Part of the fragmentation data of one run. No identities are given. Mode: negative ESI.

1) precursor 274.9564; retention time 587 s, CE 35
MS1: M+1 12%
ABUNDANT [>50%]: 158.8989 / 160.9121 / 230.9188. LESS ABUNDANT [15-50%]: 159.9162. LOW ABUNDANCE [<15%]: 115.0040 / 116.9416 / 229.8834.

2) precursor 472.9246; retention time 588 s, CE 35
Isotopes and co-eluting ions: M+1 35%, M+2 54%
ABUNDANT [>50%]: 427.0832.

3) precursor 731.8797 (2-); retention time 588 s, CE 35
ABUNDANT [>50%]: 616.8818 / 617.8536. LESS ABUNDANT [15-50%]: 501.9548 / 502.9893 / 504.0221 / 615.8932. LOW ABUNDANCE [<15%]: 272.9484 / 274.9851 / 387.0932 / 387.9685 / 388.9080 / 389.9691 / 500.9511 / 614.8077 / 657.8416 / 1189.4740.

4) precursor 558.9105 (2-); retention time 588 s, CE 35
ABUNDANT [>50%]: 445.2917. LESS ABUNDANT [15-50%]: 175.0602 / 429.0460 / 485.0549 / 531.5496 / 534.0336 / 804.0347. LOW ABUNDANCE [<15%]: 444.1698 / 548.9001.

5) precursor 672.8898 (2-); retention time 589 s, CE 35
ABUNDANT [>50%]: 559.1318 / 559.7370 / 630.1390 / 645.1937 / 654.8527 / 690.8159. LESS ABUNDANT [15-50%]: 247.0805 / 598.8736 / 617.1712 / 1201.8888.

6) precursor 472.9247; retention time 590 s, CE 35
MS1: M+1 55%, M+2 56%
ABUNDANT [>50%]: 426.9866.

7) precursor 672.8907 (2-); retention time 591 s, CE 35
ABUNDANT [>50%]: 289.0813 / 561.3102 / 627.8490 / 654.6808. LESS ABUNDANT [15-50%]: 272.9904 / 599.1288 / 644.9313.

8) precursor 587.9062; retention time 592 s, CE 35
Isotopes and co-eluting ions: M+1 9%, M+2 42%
ABUNDANT [>50%]: 542.0353. LESS ABUNDANT [15-50%]: 473.2784 / 541.0909. LOW ABUNDANCE [<15%]: 434.2309 / 472.1758 / 473.9421 / 475.0279 / 492.2192 / 570.1489.

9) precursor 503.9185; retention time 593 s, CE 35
ABUNDANT [>50%]: 388.9655. LESS ABUNDANT [15-50%]: 273.0404 / 274.0376 / 275.0092 / 386.9611 / 388.1199 / 389.9791. LOW ABUNDANCE [<15%]: 275.9991.

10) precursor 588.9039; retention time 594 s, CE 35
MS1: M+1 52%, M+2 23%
ABUNDANT [>50%]: 543.0693. LESS ABUNDANT [15-50%]: 542.4200. LOW ABUNDANCE [<15%]: 475.1248.

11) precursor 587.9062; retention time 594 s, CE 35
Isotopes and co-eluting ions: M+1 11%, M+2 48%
ABUNDANT [>50%]: 542.0081. LESS ABUNDANT [15-50%]: 474.0781. LOW ABUNDANCE [<15%]: 273.1696 / 520.3058 / 540.6474 / 543.9891.

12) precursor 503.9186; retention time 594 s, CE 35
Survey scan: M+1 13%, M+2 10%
ABUNDANT [>50%]: 388.9649. LESS ABUNDANT [15-50%]: 272.9953 / 274.0054 / 275.0074 / 386.9336 / 388.0664 / 389.9428. LOW ABUNDANCE [<15%]: 276.0531.

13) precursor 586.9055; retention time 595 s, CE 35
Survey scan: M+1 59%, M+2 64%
ABUNDANT [>50%]: 540.8974. LESS ABUNDANT [15-50%]: 541.9968 / 545.9675 / 559.1430. LOW ABUNDANCE [<15%]: 446.3707 / 474.1112.

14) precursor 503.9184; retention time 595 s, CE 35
ABUNDANT [>50%]: 388.9500. LESS ABUNDANT [15-50%]: 272.9959 / 274.1121 / 274.9833 / 387.0046 / 388.1183 / 389.9697. LOW ABUNDANCE [<15%]: 276.0563.

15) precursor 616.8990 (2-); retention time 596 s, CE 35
ABUNDANT [>50%]: 502.8807. LESS ABUNDANT [15-50%]: 500.8896 / 501.8842. LOW ABUNDANCE [<15%]: 273.0463 / 387.0358 / 388.0011 / 388.9950.

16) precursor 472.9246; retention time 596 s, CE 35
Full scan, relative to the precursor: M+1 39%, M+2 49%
ABUNDANT [>50%]: 427.0053.

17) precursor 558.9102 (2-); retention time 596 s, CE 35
ABUNDANT [>50%]: 174.9621. LESS ABUNDANT [15-50%]: 531.0092. LOW ABUNDANCE [<15%]: 443.0948 / 445.1467 / 469.7471 / 474.1206 / 513.1346 / 515.3356 / 528.9327 / 542.1373.

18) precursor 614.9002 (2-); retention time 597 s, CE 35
ABUNDANT [>50%]: 500.8201. LESS ABUNDANT [15-50%]: 387.0199. LOW ABUNDANCE [<15%]: 273.0034 / 499.0345.

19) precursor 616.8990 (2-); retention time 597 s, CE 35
ABUNDANT [>50%]: 502.0546 / 502.9505. LESS ABUNDANT [15-50%]: 386.8865 / 388.9883 / 500.9051. LOW ABUNDANCE [<15%]: 272.9344 / 388.0611.

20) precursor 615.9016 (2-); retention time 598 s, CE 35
ABUNDANT [>50%]: 500.8745 / 501.9838. LESS ABUNDANT [15-50%]: 386.9232. LOW ABUNDANCE [<15%]: 273.0930 / 388.0255.

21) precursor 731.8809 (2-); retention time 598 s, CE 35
ABUNDANT [>50%]: 617.9503. LESS ABUNDANT [15-50%]: 501.9888 / 503.0118 / 504.0089 / 615.8191 / 616.9789. LOW ABUNDANCE [<15%]: 272.9802 / 274.0703 / 386.9756 / 388.0203 / 389.0769 / 500.9826 / 615.1936.

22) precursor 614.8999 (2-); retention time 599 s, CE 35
ABUNDANT [>50%]: 500.9637. LESS ABUNDANT [15-50%]: 386.9882 / 500.0697. LOW ABUNDANCE [<15%]: 272.9258.

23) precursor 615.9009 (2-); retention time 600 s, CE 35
ABUNDANT [>50%]: 500.8683 / 501.9291. LESS ABUNDANT [15-50%]: 386.9163 / 387.9988. LOW ABUNDANCE [<15%]: 272.9886 / 274.0009.

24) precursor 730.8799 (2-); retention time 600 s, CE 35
ABUNDANT [>50%]: 616.9219. LESS ABUNDANT [15-50%]: 500.9159 / 501.9243 / 503.0250 / 614.8005 / 615.9108. LOW ABUNDANCE [<15%]: 272.9596 / 386.9421 / 388.0223 / 388.9481.

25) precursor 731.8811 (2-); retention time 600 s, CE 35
ABUNDANT [>50%]: 617.9334. LESS ABUNDANT [15-50%]: 501.9641 / 502.9802 / 503.9327 / 615.7507 / 616.8531. LOW ABUNDANCE [<15%]: 272.9273 / 387.0328 / 387.9537 / 389.1368 / 500.9212.

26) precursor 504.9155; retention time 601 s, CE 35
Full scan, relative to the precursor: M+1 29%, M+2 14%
ABUNDANT [>50%]: 389.0006 / 389.9193. LESS ABUNDANT [15-50%]: 273.0327 / 273.9974 / 275.0135 / 276.0059 / 388.0110 / 390.8900. LOW ABUNDANCE [<15%]: 276.9549 / 387.1604.

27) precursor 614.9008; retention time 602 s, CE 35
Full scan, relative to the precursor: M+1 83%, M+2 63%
ABUNDANT [>50%]: 501.0197. LESS ABUNDANT [15-50%]: 386.9686 / 500.3981. LOW ABUNDANCE [<15%]: 273.0079.

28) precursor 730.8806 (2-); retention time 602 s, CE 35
ABUNDANT [>50%]: 615.9907 / 616.8784. LESS ABUNDANT [15-50%]: 500.9778 / 502.0818 / 502.9265 / 614.7793. LOW ABUNDANCE [<15%]: 273.0322 / 386.9170 / 388.0109 / 389.0162.

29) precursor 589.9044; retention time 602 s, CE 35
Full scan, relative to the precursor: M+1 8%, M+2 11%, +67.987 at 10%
ABUNDANT [>50%]: 543.0251. LOW ABUNDANCE [<15%]: 442.9397 / 444.9428 / 475.0283 / 476.8913 / 543.7047 / 544.9592 / 546.1840.

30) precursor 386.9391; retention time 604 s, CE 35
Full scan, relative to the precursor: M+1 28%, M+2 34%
ABUNDANT [>50%]: 272.9290.

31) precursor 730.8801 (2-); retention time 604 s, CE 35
ABUNDANT [>50%]: 502.9212 / 615.9873 / 616.8714. LESS ABUNDANT [15-50%]: 500.8792 / 501.9648 / 614.8851. LOW ABUNDANCE [<15%]: 273.0631 / 386.9781 / 388.9214.

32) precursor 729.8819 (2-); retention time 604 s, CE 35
ABUNDANT [>50%]: 500.8470 / 614.8010 / 615.9356. LESS ABUNDANT [15-50%]: 273.0468 / 386.9279 / 501.9948 / 655.9439. LOW ABUNDANCE [<15%]: 388.0021 / 610.1707.

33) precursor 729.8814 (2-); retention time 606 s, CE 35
ABUNDANT [>50%]: 500.9489 / 614.8674 / 615.9654. LESS ABUNDANT [15-50%]: 273.0568 / 501.9615. LOW ABUNDANCE [<15%]: 345.9990 / 387.0661 / 387.9012 / 610.0610 / 656.1119.

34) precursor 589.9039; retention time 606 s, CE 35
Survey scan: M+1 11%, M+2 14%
ABUNDANT [>50%]: 543.0311 / 544.0217 / 547.1428 / 558.9384. LESS ABUNDANT [15-50%]: 475.9914 / 505.4289 / 533.5586. LOW ABUNDANCE [<15%]: 273.2050 / 474.0638 / 518.4527 / 544.9485 / 545.7265.

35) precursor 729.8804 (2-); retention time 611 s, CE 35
ABUNDANT [>50%]: 500.8929 / 614.8817. LESS ABUNDANT [15-50%]: 386.9709 / 501.9115 / 615.8876. LOW ABUNDANCE [<15%]: 273.0461 / 655.9641 / 673.5964 / 683.9305.

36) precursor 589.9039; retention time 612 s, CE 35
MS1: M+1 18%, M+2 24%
ABUNDANT [>50%]: 543.3488 / 544.0699. LESS ABUNDANT [15-50%]: 476.0106 / 517.1283 / 561.8835. LOW ABUNDANCE [<15%]: 274.1057 / 444.9902 / 474.2177 / 475.0391 / 477.0662 / 505.4951 / 516.2680 / 518.9054 / 534.8502 / 566.1445.

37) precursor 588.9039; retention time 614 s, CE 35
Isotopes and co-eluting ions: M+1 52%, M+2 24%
ABUNDANT [>50%]: 543.0081. LESS ABUNDANT [15-50%]: 542.3202. LOW ABUNDANCE [<15%]: 475.0692 / 560.9424.

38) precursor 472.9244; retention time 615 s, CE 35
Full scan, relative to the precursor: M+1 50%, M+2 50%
ABUNDANT [>50%]: 428.9944. LESS ABUNDANT [15-50%]: 428.1009. LOW ABUNDANCE [<15%]: 361.0114.

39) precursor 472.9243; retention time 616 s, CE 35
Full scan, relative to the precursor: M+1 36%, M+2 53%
ABUNDANT [>50%]: 427.0495.

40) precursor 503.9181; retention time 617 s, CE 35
ABUNDANT [>50%]: 388.9806. LESS ABUNDANT [15-50%]: 273.0075 / 274.0193 / 275.0198 / 386.9341 / 388.1001 / 389.9579. LOW ABUNDANCE [<15%]: 276.1018 / 459.0147.

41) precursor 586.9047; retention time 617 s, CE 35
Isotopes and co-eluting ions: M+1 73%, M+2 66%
ABUNDANT [>50%]: 541.9559. LOW ABUNDANCE [<15%]: 473.9829 / 540.7934 / 543.9847.

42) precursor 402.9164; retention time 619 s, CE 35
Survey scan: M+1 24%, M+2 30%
ABUNDANT [>50%]: 288.9623.

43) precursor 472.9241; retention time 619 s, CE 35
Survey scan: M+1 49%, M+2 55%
ABUNDANT [>50%]: 426.9726.

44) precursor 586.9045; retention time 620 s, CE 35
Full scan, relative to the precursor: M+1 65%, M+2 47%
ABUNDANT [>50%]: 540.8679. LESS ABUNDANT [15-50%]: 427.0787 / 472.6872. LOW ABUNDANCE [<15%]: 373.3356 / 431.1687 / 513.0535 / 519.0219.

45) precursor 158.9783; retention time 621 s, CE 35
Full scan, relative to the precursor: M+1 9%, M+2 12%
ABUNDANT [>50%]: 114.8696. LOW ABUNDANCE [<15%]: 130.9974.

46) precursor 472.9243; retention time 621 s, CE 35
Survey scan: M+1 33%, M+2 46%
ABUNDANT [>50%]: 426.9742.

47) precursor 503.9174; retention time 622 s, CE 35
ABUNDANT [>50%]: 388.9391 / 389.9413. LESS ABUNDANT [15-50%]: 272.9151 / 275.0295 / 289.0363 / 387.9253 / 458.0358 / 459.0124. LOW ABUNDANCE [<15%]: 274.1247 / 276.0469 / 290.0660 / 387.0316 / 429.7715.

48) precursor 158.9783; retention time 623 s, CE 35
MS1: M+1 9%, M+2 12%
ABUNDANT [>50%]: 114.9626. LOW ABUNDANCE [<15%]: 130.9458.

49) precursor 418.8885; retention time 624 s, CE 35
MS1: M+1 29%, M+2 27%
ABUNDANT [>50%]: 273.0588. LOW ABUNDANCE [<15%]: 305.1095.

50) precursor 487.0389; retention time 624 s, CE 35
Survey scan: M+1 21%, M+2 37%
ABUNDANT [>50%]: 273.0359. LOW ABUNDANCE [<15%]: 333.2026 / 373.0922 / 395.1284 / 440.9433.

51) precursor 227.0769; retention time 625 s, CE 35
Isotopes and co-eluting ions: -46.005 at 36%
ABUNDANT [>50%]: 181.0065. LESS ABUNDANT [15-50%]: 158.9822.

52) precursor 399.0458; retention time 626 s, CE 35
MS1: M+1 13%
ABUNDANT [>50%]: 171.0255. LESS ABUNDANT [15-50%]: 245.0284. LOW ABUNDANCE [<15%]: 152.9885 / 227.0735 / 307.0991 / 353.0262.

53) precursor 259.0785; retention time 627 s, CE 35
ABUNDANT [>50%]: 213.0698. LESS ABUNDANT [15-50%]: 231.0933. LOW ABUNDANCE [<15%]: 196.0985.

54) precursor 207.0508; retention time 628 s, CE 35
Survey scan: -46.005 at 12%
ABUNDANT [>50%]: 161.0614. LOW ABUNDANCE [<15%]: 162.9221.

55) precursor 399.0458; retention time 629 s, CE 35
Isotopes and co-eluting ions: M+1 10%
ABUNDANT [>50%]: 170.9338. LESS ABUNDANT [15-50%]: 245.1309 / 307.0396. LOW ABUNDANCE [<15%]: 153.0003 / 227.1343.

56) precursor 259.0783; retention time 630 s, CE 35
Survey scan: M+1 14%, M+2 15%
ABUNDANT [>50%]: 213.1233. LESS ABUNDANT [15-50%]: 231.1260. LOW ABUNDANCE [<15%]: 190.8226.

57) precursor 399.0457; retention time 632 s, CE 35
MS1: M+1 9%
ABUNDANT [>50%]: 170.9450. LESS ABUNDANT [15-50%]: 245.1721 / 307.0891. LOW ABUNDANCE [<15%]: 152.9050 / 227.0687 / 252.8936 / 314.9373.

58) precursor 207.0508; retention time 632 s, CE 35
ABUNDANT [>50%]: 160.9683. LESS ABUNDANT [15-50%]: 162.8965.

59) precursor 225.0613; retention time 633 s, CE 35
ABUNDANT [>50%]: 179.0639. LESS ABUNDANT [15-50%]: 181.2135 / 207.1132. LOW ABUNDANCE [<15%]: 98.9807 / 152.9784 / 185.0840.

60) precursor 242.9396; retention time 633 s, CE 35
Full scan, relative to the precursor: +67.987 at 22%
ABUNDANT [>50%]: 158.9009. LOW ABUNDANCE [<15%]: 98.8789 / 196.8619.

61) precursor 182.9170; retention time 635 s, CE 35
ABUNDANT [>50%]: 96.9300. LESS ABUNDANT [15-50%]: 138.9740 / 164.0139. LOW ABUNDANCE [<15%]: 114.0332 / 150.9855 / 165.0029.

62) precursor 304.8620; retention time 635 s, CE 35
ABUNDANT [>50%]: 220.9234 / 258.8997.

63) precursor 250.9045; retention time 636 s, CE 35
ABUNDANT [>50%]: 166.9483 / 204.8786.

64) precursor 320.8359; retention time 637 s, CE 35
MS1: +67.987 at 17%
ABUNDANT [>50%]: 274.8296. LOW ABUNDANCE [<15%]: 236.9084.

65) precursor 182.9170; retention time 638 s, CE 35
ABUNDANT [>50%]: 96.8999. LESS ABUNDANT [15-50%]: 165.1077. LOW ABUNDANCE [<15%]: 86.0654 / 102.0390 / 102.9764 / 112.9598.

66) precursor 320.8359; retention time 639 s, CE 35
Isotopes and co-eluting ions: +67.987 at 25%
ABUNDANT [>50%]: 274.8456. LESS ABUNDANT [15-50%]: 236.8787.

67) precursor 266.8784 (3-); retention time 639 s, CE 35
ABUNDANT [>50%]: 182.8985 / 220.8053.

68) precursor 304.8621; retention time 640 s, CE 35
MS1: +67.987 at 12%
ABUNDANT [>50%]: 220.8596. LESS ABUNDANT [15-50%]: 258.8492.

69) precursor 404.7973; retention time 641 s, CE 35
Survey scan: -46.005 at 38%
ABUNDANT [>50%]: 264.9950 / 266.9384. LOW ABUNDANCE [<15%]: 144.9034 / 242.9147 / 258.8038 / 261.8422 / 314.9222 / 321.1487.

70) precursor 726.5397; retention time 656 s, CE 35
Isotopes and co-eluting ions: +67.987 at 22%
ABUNDANT [>50%]: 588.6736.

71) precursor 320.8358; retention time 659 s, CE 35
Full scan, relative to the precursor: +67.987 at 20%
ABUNDANT [>50%]: 274.8365. LOW ABUNDANCE [<15%]: 236.9249.

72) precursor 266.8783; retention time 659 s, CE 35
ABUNDANT [>50%]: 182.9228. LESS ABUNDANT [15-50%]: 220.8832.

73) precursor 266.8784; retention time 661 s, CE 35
ABUNDANT [>50%]: 182.9018 / 220.9308. LOW ABUNDANCE [<15%]: 98.8611.

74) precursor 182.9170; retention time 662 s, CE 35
ABUNDANT [>50%]: 96.9094. LESS ABUNDANT [15-50%]: 154.9961 / 165.1234. LOW ABUNDANCE [<15%]: 101.1051 / 113.0392 / 131.0299.

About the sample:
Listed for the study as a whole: Petroselinum crispum, blank sample
Acquired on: LTQ-FT (Thermo Fisher Scientific)
Sample: tissue: root; organism: Petroselinum crispum; cultivar: Paramount
Title: LC-MS analysis of parsley
